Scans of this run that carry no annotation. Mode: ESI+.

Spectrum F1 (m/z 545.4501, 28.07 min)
large:
485.3212; 527.4146; 528.3981
medium:
160.1815; 460.2479; 461.1640; 487.2332; 501.3218
small:
371.2342; 425.4057; 469.3391; 502.3470; 509.5736; 510.4523

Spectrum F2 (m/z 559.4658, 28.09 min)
large:
541.4147; 542.4725
medium:
500.6835; 501.8170; 515.3543; 517.2230; 523.6696; 559.4636
small:
419.2087; 473.4582; 475.1808; 485.3896; 499.2687; 543.6707

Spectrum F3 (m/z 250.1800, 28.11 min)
large:
138.0880
medium:
132.1203; 133.1386; 153.1640; 179.2222; 190.2030; 232.1931; 233.2690
small:
165.1006; 194.0091; 205.0941; 206.2558; 207.9440; 222.1271

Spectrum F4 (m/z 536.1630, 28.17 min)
large:
281.0504; 299.0609
medium:
149.0445; 167.0550; 344.9756; 359.0274; 415.0353
small:
221.0840; 223.0631; 225.0423; 239.0943; 341.0168; 355.0687; 503.1072

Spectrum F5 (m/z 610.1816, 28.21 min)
large:
221.0837; 285.0087; 355.0688
medium:
149.0444; 167.0549; 239.0942; 281.0501; 299.0607; 400.9834; 418.9937
small:
225.0421; 268.9769; 344.9753; 415.0360

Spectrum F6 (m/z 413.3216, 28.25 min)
large:
395.3381
medium:
245.2423; 339.2461; 353.0988; 357.3314; 371.4098; 396.3044
small:
255.2371; 269.1260; 287.2747; 311.3028; 328.2024; 355.1899; 367.2243

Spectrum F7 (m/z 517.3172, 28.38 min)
large:
323.2065; 499.4958
medium:
321.1842; 355.2050; 439.3310; 457.2319; 459.3724; 461.3236; 473.3403; 481.4670; 482.3800; 498.8365; 500.5315; 508.8779

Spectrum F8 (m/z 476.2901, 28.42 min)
large:
441.2370; 459.3168
medium:
195.1403; 458.4638
small:
357.2523; 385.2198; 390.8151; 415.7920; 417.1612; 418.1324; 420.3612; 430.3586; 431.4597; 432.3304

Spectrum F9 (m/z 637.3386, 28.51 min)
large:
353.1868; 581.2836; 637.3409
medium:
165.0307; 525.2217
small:
229.0985; 239.0813; 241.0616; 297.1243; 337.0230; 393.0855; 469.1564; 525.1583; 581.2155

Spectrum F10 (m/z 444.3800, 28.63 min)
large:
426.3072; 427.2875; 429.1844
medium:
318.3112; 325.3156; 359.1743; 401.1724
small:
371.3631; 381.1876; 384.3784; 402.2691; 403.2594; 409.4771; 428.1869

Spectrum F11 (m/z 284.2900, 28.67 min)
large:
266.2378; 267.2525
medium:
166.1788; 224.2497; 242.2327; 242.9194
small:
124.1614; 196.0969; 199.7605; 202.1001; 203.2467; 225.1669; 240.2322; 249.3148

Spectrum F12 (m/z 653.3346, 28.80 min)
large:
597.2925
medium:
595.4693
small:
171.0764; 227.2034; 228.2093; 367.2452; 447.2411; 568.2435; 593.3634; 594.5618; 598.3889; 621.4799; 635.4775; 636.5704

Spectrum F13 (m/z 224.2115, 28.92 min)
large:
124.1013; 152.1253
medium:
110.1494; 206.2601
small:
98.0978; 111.1499; 139.1594; 141.1550; 152.9954; 155.1086; 168.0878; 177.1016; 182.2064; 207.2513

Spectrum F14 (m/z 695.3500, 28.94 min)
large:
593.5034; 594.5060; 595.5309; 597.6055; 639.6164; 677.4999
medium:
427.8328; 580.6600; 610.2911; 611.0992; 635.3351; 637.3127; 678.6472
small:
651.6393

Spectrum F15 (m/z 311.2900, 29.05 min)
large:
293.2694
medium:
275.2392
small:
109.1231; 125.0770; 137.1814; 143.0751; 149.1858; 151.1769; 163.1850; 167.1902; 179.1920; 205.2080; 209.1567; 233.1844

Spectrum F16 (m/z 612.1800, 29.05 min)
large:
355.0688; 357.0662
medium:
221.0835; 356.0691
small:
133.0855; 149.0444; 222.0836; 223.0800; 239.0943; 285.0085; 287.0062; 299.0609; 301.0578; 417.0342

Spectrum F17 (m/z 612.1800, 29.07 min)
large:
355.1337; 357.1189; 595.5063
medium:
356.1309
small:
221.0669; 223.0359; 269.2045; 283.1273; 371.2821; 527.3324; 579.1159; 593.7652; 594.5371; 596.1904

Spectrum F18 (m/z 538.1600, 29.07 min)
large:
299.0606; 301.0580; 419.8510; 478.8642
medium:
149.0444; 167.0550; 281.0502; 283.0476; 300.0611; 304.9034; 322.9138; 346.9731; 360.8377; 417.0332

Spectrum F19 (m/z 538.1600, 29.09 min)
large:
521.1326
medium:
505.1494
small:
281.0538; 282.0199; 283.0565; 299.9765; 419.9963; 453.2570; 477.9370; 478.9623; 480.1761; 503.5667; 519.6309; 522.0558

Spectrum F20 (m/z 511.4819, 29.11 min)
large:
493.3407; 511.4786
medium:
450.9560; 453.3095; 466.9150; 494.3913
small:
255.1399; 371.1496; 426.2196; 427.2723; 451.8240; 454.2104; 455.4034; 475.2937

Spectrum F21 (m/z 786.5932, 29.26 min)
large:
184.0618; 311.2922; 769.6405
medium:
601.6045; 768.6838
small:
443.4286; 674.7109; 688.4073; 701.4403; 702.3066; 726.2878; 727.4227; 728.5693; 751.5984

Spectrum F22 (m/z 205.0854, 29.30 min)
large:
149.0030
medium:
146.9611; 163.0077; 187.2003; 188.0778
small:
104.1069; 108.9656; 121.1442; 143.0484; 148.1003; 175.9279; 177.1295; 183.1552; 203.2489

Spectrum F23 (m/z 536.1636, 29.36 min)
large:
281.0502; 299.0607
medium:
149.0444; 167.0549; 344.9753; 415.0350
small:
221.0837; 223.0627; 225.0422; 239.0942; 341.0168; 355.0692; 359.0272; 503.1066

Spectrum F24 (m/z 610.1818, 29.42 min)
large:
355.0691
medium:
149.0444; 221.0838; 239.0944; 285.0089; 299.0608
small:
167.0550; 225.0421; 281.0505; 344.9762; 373.0791; 400.9835; 415.0349; 418.9941

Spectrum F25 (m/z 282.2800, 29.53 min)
large:
265.2162
medium:
238.2860; 264.2143
small:
123.1304; 142.0673; 184.1520; 208.1506; 210.1866; 212.1337; 222.2385; 225.1683; 239.2194; 246.2523; 265.8605

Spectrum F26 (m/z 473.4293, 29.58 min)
large:
455.4238
medium:
244.2189; 286.3510; 413.3865; 417.3091; 456.3863
small:
198.1915; 209.0221; 228.2461; 237.1291; 388.0143; 389.2362; 414.3031; 415.1929

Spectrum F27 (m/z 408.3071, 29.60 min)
large:
221.1341; 250.1551; 266.1423; 362.3273
medium:
220.1371; 222.1860; 249.1426; 294.1622; 390.3917
small:
334.3563; 348.2522; 349.3572; 372.4114; 391.3084

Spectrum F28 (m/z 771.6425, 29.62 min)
large:
753.7961
medium:
584.5944; 629.3182; 630.8568; 673.6108; 674.7389; 686.6487; 689.4952; 711.6273; 713.6514; 735.4708; 736.8259; 741.7388; 747.9548

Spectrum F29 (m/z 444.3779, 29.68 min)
large:
285.2203; 409.2058; 426.4862
medium:
205.1291; 225.7740; 227.2599; 286.2362; 359.1775; 384.0919; 427.3496; 435.9135
small:
229.1624; 337.2404; 373.2349

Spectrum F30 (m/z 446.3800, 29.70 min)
large:
430.1597
medium:
428.4493; 429.4675
small:
226.2642; 307.0071; 315.3425; 342.1064; 361.2209; 361.9993; 373.3578; 386.3117; 404.2053; 411.3374; 430.9232

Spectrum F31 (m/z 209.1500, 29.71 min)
large:
173.1360; 191.1263
medium:
149.0879
small:
81.0897; 95.0770; 109.0808; 111.1044; 125.1266; 147.1354; 153.1884; 163.1578; 166.2180; 167.1240; 192.1423

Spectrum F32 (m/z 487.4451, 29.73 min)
large:
469.4074
medium:
102.1263; 427.2792; 443.1779; 451.3225; 470.3807
small:
370.7172; 399.2461; 402.2677; 414.9627; 428.3838; 431.3775; 445.2897; 471.3768

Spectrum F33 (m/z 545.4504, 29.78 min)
large:
527.4440
medium:
160.1830; 425.1935; 485.2607; 486.2797; 487.3133; 510.3938; 528.3677
small:
460.0936; 483.2159; 489.2487; 499.9558; 501.2395; 509.4582

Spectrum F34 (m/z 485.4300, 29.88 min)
large:
467.4354; 485.4287
medium:
298.2997; 345.3480; 359.3943; 401.1758; 411.3989; 425.2790; 426.1999; 427.2078; 429.3993; 441.4445; 468.4734
small:
449.4946

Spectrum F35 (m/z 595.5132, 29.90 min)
large:
578.4568
medium:
510.3359; 511.4339; 512.4298; 535.3733; 577.5424; 595.5111
small:
502.2813; 536.1599; 537.3513; 539.3459; 540.3679; 559.7474; 586.5056

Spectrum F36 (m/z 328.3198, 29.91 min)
large:
310.3095; 328.3236
small:
97.1011; 156.1743; 198.1844; 212.1999; 212.2368; 226.2160; 226.8843; 240.2314; 282.3145; 298.3097; 300.3252; 311.2935

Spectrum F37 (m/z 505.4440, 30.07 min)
large:
393.3084
medium:
281.1460
small:
239.1570; 240.1951; 351.3465; 394.1765; 433.4119; 447.4166; 487.4276; 488.3880; 490.5449

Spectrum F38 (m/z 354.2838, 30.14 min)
large:
103.0773; 175.0907
medium:
336.3708; 337.2635
small:
118.1422; 123.0746; 266.9503; 268.8996; 291.2705; 294.2999; 295.2106; 309.3066; 319.3532; 323.3670

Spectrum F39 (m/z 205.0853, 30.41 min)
large:
149.1447
medium:
135.1085; 163.1178; 188.1949
small:
97.0420; 145.0382; 146.9497; 149.8366; 151.1640; 164.0300; 177.1172; 178.1662; 190.1493

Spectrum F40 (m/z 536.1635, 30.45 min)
large:
149.0445; 281.0504; 299.0609
medium:
167.0550; 344.9756; 359.0275; 415.0351
small:
221.0839; 223.0628; 225.0425; 239.0943; 326.9648; 341.0163; 417.8558

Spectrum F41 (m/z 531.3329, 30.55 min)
large:
475.3270; 513.3720
small:
385.2292; 391.3115; 413.1756; 441.3704; 446.1464; 447.0752; 455.4060; 471.3165; 473.3404; 487.3867; 495.4418; 514.4384

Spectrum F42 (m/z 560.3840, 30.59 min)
large:
542.5171; 543.4575
medium:
473.3563; 475.1741; 500.7871; 516.5651; 524.2689; 525.5170
small:
397.4505; 403.4640; 414.3641; 448.4571; 497.2849; 501.7318

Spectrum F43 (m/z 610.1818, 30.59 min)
large:
285.0087; 355.0688
medium:
149.0444; 167.0549; 221.0837; 239.0941; 281.0503; 299.0606; 307.1878; 344.9753; 400.9836; 418.9938
small:
306.1802; 415.0344

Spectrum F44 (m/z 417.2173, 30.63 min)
large:
361.1789
small:
297.2811; 305.0667; 319.1317; 357.2391; 360.2784; 362.2714; 363.2445; 372.9527; 375.1892; 381.3250; 398.3340; 399.3839; 400.3808

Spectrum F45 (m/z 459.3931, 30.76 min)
large:
403.2979; 441.3965; 442.2428
medium:
332.3308; 333.2896; 399.2752
small:
291.2297; 359.2045; 374.4397; 375.2317; 401.2804; 415.3820; 423.4575; 450.7204

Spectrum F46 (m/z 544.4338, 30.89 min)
large:
526.3499; 527.3766
medium:
459.1934; 484.3470; 485.2999; 487.3239; 509.4626
small:
411.3660; 470.3653; 482.3371; 483.2657; 486.3203; 502.1275; 528.0928

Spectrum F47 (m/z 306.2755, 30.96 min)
large:
246.0578; 264.0247; 288.3069
medium:
121.1302; 151.1649; 161.0621; 164.9639; 166.1794; 179.2130; 220.7718; 261.1023; 262.9345; 289.2202; 291.1926

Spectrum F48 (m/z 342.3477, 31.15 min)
large:
324.2960
medium:
300.2871; 325.3200
small:
250.3039; 267.2296; 282.1967; 282.9131; 286.3035; 296.3473; 297.2280; 299.1508; 301.1298; 306.3717; 307.2400

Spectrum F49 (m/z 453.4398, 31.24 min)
large:
435.3469; 436.3872
medium:
233.2083; 393.2671; 395.3413; 406.4199
small:
191.0791; 318.2453; 369.0180; 379.3494; 394.2139; 397.3109; 411.3438; 417.4102

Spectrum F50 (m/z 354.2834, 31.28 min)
large:
103.0839; 175.0853
medium:
326.3951; 337.2937
small:
192.2166; 267.1472; 268.0876; 270.1407; 296.2695; 312.3449; 318.3303; 325.7398; 335.6692; 338.2250

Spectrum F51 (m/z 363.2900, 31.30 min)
large:
247.0767; 345.3078
medium:
99.0171; 149.0199; 265.2440; 303.1207; 305.3675; 307.2413
small:
195.1408; 251.2499; 279.0681; 319.1953; 321.1780; 346.1895

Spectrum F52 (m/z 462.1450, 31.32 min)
large:
445.2160
small:
335.3517; 377.2386; 391.3150; 399.3116; 401.1207; 402.1600; 403.1668; 404.4490; 425.6505; 427.2402; 443.3845; 446.2751; 453.6846

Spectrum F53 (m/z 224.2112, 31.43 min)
large:
124.0984; 138.0905; 152.1673
medium:
110.0760; 164.1235; 167.1502; 206.2386
small:
125.0386; 127.1101; 141.0782; 153.1635; 165.1818; 207.1838; 208.1276

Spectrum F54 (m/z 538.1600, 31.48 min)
large:
149.0444; 281.0501; 283.0472; 299.0605; 301.0578; 417.0332; 419.8510
medium:
151.0411; 167.0549; 300.0613; 322.9136; 346.9724; 361.0246; 478.8643

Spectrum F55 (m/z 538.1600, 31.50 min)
large:
521.1046
medium:
505.1119
small:
281.1148; 282.0073; 283.0188; 299.1580; 419.9983; 452.9427; 477.9982; 478.9671; 480.1059; 503.5830; 519.3668; 521.9992

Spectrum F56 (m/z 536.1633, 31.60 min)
large:
281.0501; 299.0606
medium:
149.0444; 167.0549; 344.9752; 415.0349
small:
221.0837; 223.0628; 225.0425; 239.0941; 326.9641; 341.0164; 355.0688; 359.0272

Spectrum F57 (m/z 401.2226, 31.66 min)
large:
345.2098
medium:
383.3304
small:
193.1324; 275.2068; 289.1174; 301.2639; 341.1255; 343.3497; 346.2451; 355.3503; 359.2252; 365.2618; 382.4278; 384.2274

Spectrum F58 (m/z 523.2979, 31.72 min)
large:
401.2465
medium:
325.1849
small:
115.0468; 117.0423; 193.0794; 221.1013; 247.1982; 297.2119; 309.1797; 323.3298; 402.1484; 445.3380; 463.4620; 505.2401

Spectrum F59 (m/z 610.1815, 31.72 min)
large:
221.0836; 285.0085; 355.0687
medium:
149.0444; 167.0549; 239.0941; 281.0499; 299.0606; 344.9748; 400.9834; 418.9938
small:
225.0423; 311.2937; 415.0338

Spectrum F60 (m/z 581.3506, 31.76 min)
large:
563.4600
medium:
491.6545; 496.2453; 519.3176; 521.3243; 523.3492; 525.3674; 562.7051; 564.4099
small:
497.1439; 536.9926; 537.7722; 544.5024; 572.2681

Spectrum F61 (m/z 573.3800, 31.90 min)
large:
555.3018; 556.4269
medium:
488.3785; 513.3115; 515.3112; 529.2552; 537.6072
small:
441.3781; 447.3318; 457.3669; 475.3798; 489.2242; 516.4785; 527.7952

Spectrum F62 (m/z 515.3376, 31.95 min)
large:
459.2646
medium:
403.2013; 441.2537
small:
95.0708; 145.1642; 147.1903; 166.9744; 190.9917; 197.0140; 239.1162; 289.0785; 347.1402; 474.9044; 497.3159

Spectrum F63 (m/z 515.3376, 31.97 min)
large:
459.3782
medium:
441.4271; 497.4460; 498.3833
small:
385.3545; 397.8681; 427.3746; 430.0626; 455.4663; 457.3337; 471.2938; 479.7281; 496.6985; 499.1880

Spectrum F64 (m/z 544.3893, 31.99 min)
large:
140.1429; 432.3795
medium:
405.3680; 431.3832
small:
128.9529; 284.1068; 293.2444; 319.2597; 359.0349; 415.5054

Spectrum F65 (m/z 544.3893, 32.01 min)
large:
405.3920; 432.3953
medium:
526.3391; 527.3050
small:
140.1425; 293.2086; 413.3257; 431.4550; 459.1815; 484.2902; 485.1056; 486.3929; 488.4490; 509.2639

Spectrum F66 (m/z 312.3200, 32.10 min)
large:
277.3037; 295.3251
medium:
276.3096; 294.2661
small:
112.1119; 136.1447; 171.2196; 192.2070; 214.1212; 227.2549; 228.2712; 255.2428; 270.3002; 296.1104

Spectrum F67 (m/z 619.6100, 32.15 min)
large:
184.0275
medium:
310.3120; 559.3950; 561.4856; 601.5355
small:
307.1239; 386.9605; 470.8199; 475.3330; 503.5285; 536.2667; 547.6147; 583.4271; 602.5260

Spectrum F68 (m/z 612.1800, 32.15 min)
large:
355.0684; 357.0660
medium:
149.0443; 221.0833; 239.0939; 285.0087; 287.0048; 299.0604; 301.0575; 356.0688
small:
223.0800; 281.0496; 286.0081; 417.0345

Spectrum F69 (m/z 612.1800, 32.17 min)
large:
355.0790; 357.0633
medium:
356.0819
small:
221.0454; 281.0335; 283.0407; 371.0414; 373.2051; 491.1586; 527.1827; 579.1424; 593.8098; 594.4804; 595.3898

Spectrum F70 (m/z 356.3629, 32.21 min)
large:
338.3405
medium:
103.0751; 295.2979
small:
95.0849; 97.1003; 104.0783; 105.0784; 128.9528; 285.0081; 286.0091; 287.0062; 296.3272; 310.3458; 326.3386

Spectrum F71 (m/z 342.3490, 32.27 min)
large:
324.3361
medium:
325.3590
small:
154.0870; 155.0984; 170.1627; 171.1626; 228.2460; 280.0597; 284.1945; 286.2880; 298.3282; 300.2574; 312.3447; 314.3440

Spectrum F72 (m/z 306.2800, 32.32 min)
large:
288.1946
medium:
246.2696; 263.1213; 278.3252; 289.2281
small:
165.0986; 177.0148; 178.0464; 186.0337; 194.2199; 201.9582; 207.1965; 248.2812; 262.1808

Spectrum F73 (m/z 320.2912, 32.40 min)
large:
302.2359; 303.1856
medium:
151.1894; 209.2423; 211.1078; 223.2017; 243.9339; 258.1047; 275.0595; 285.1574; 288.0629; 301.3591
small:
248.2086; 262.2013

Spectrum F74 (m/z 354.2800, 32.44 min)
large:
103.0586; 175.0538
medium:
309.3524; 337.3129
small:
118.1441; 119.1135; 175.8777; 267.0716; 282.2959; 294.2778; 295.3262; 310.2642; 326.3825; 335.2977

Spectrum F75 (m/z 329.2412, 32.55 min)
large:
311.1812
medium:
209.1792; 251.0709; 252.9686; 255.2300; 269.2149; 298.3438; 299.3643; 312.2459
small:
183.1016; 187.1492; 268.2749; 273.1216; 283.1044

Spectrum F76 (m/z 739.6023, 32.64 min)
large:
703.6145
medium:
455.2652
small:
399.2897; 607.4419; 619.6455; 641.7021; 647.7194; 654.3942; 679.5052; 680.6224; 681.5751; 705.2266; 721.5844; 722.4803

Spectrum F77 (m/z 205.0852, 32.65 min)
large:
149.0486; 163.0149; 187.1477
medium:
143.1897; 147.1387; 188.1727
small:
104.1283; 109.1124; 121.0642; 134.1030; 144.1734; 148.0938; 164.0197; 177.1741

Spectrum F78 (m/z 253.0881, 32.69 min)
large:
138.1423; 180.1741; 196.1975; 235.2194
medium:
59.0830; 140.1511; 153.1640; 178.1566; 181.1972; 195.1161; 236.2239
small:
139.1590; 154.1097; 211.0617

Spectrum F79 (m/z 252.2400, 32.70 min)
large:
180.1445
medium:
138.0738; 140.0891; 153.0898
small:
113.1480; 153.9988; 155.1443; 166.2056; 180.8060; 195.2080; 210.2000; 234.2044; 235.2271

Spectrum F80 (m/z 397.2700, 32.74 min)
large:
323.2986; 379.4055
medium:
337.3556; 338.2351; 361.3603; 378.4163
small:
111.0782; 152.1361; 267.2017; 271.2791; 339.3300; 341.3246; 360.6987; 380.3657

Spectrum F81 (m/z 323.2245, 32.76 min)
large:
305.2433
small:
97.0698; 99.1378; 109.1444; 113.1006; 137.1075; 151.1353; 195.1706; 239.1754; 263.2147; 265.1774; 277.2573; 287.1532; 306.2998

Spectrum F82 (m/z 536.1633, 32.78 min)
large:
281.0501; 299.0606
medium:
149.0444; 167.0548; 344.9752; 359.0272; 415.0349
small:
221.0836; 223.0627; 225.0422; 239.0941; 326.9642; 341.0160; 503.1061

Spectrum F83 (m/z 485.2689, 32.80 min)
large:
485.2703
medium:
425.1715
small:
96.9210; 164.9194; 167.0713; 181.0830; 183.1359; 195.8737; 200.9257; 228.1945; 230.1090; 255.1555; 296.3303; 443.1805

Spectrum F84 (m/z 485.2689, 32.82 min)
large:
425.2137; 443.1998; 467.3869
medium:
426.1898; 427.3135; 429.2621; 444.2658; 449.3342; 466.5638; 468.3577
small:
200.9051; 345.1684; 381.3325; 424.4917

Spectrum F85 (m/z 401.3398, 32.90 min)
large:
365.3439; 383.3415
small:
175.1580; 217.1892; 219.1775; 229.1974; 253.1880; 257.2042; 271.1749; 285.3201; 341.3084; 355.4159; 360.3074; 384.3756

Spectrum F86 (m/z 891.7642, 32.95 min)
large:
607.4722
medium:
804.7087; 806.7013; 873.4956; 874.6132
small:
585.4010; 606.4681; 805.9075; 807.4313; 815.7810; 831.4912; 832.8154; 833.7209; 834.7354

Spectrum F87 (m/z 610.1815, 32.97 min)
large:
355.0690
medium:
221.0838; 239.0943; 285.0088; 299.0609
small:
149.0444; 167.0551; 225.0421; 281.0501; 344.9756; 400.9836; 415.0354; 418.9940; 489.0546

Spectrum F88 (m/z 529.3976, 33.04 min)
large:
466.3614; 511.3320; 512.2263
medium:
222.8815; 245.0256; 403.3562; 445.1029; 469.3687; 471.3704; 473.3525; 485.4595; 487.3178; 493.4958; 520.8024

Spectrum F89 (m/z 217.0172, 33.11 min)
large:
157.1301; 199.1917
medium:
155.1458; 158.1406; 175.9614
small:
111.0987; 128.1342; 131.0459; 141.1093; 173.1673; 174.2053; 185.1388; 189.1237; 199.9880

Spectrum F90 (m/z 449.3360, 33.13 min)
large:
393.2417; 431.4462
medium:
389.4315; 391.4383; 432.2870
small:
123.1111; 333.3901; 349.4053; 364.2030; 393.8747; 405.3795; 413.3279; 430.3582; 433.2102

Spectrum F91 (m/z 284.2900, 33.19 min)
large:
202.1974; 224.2371; 267.2280
medium:
223.2180; 227.1341; 240.2081; 242.1946; 242.9411; 248.3020; 249.2737
small:
184.2202; 225.1933; 226.2075; 238.2687

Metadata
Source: Homo sapiens
MS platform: LTQ Orbitrap Velos
This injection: time: 12 h; extract: MPLEx chloroform/methanol, organic phase; method: lipidomics, positive mode, LTQ Orbitrap Velos, HSS T3 column; treatment: mock infection; material: primary human airway epithelial cells
Study: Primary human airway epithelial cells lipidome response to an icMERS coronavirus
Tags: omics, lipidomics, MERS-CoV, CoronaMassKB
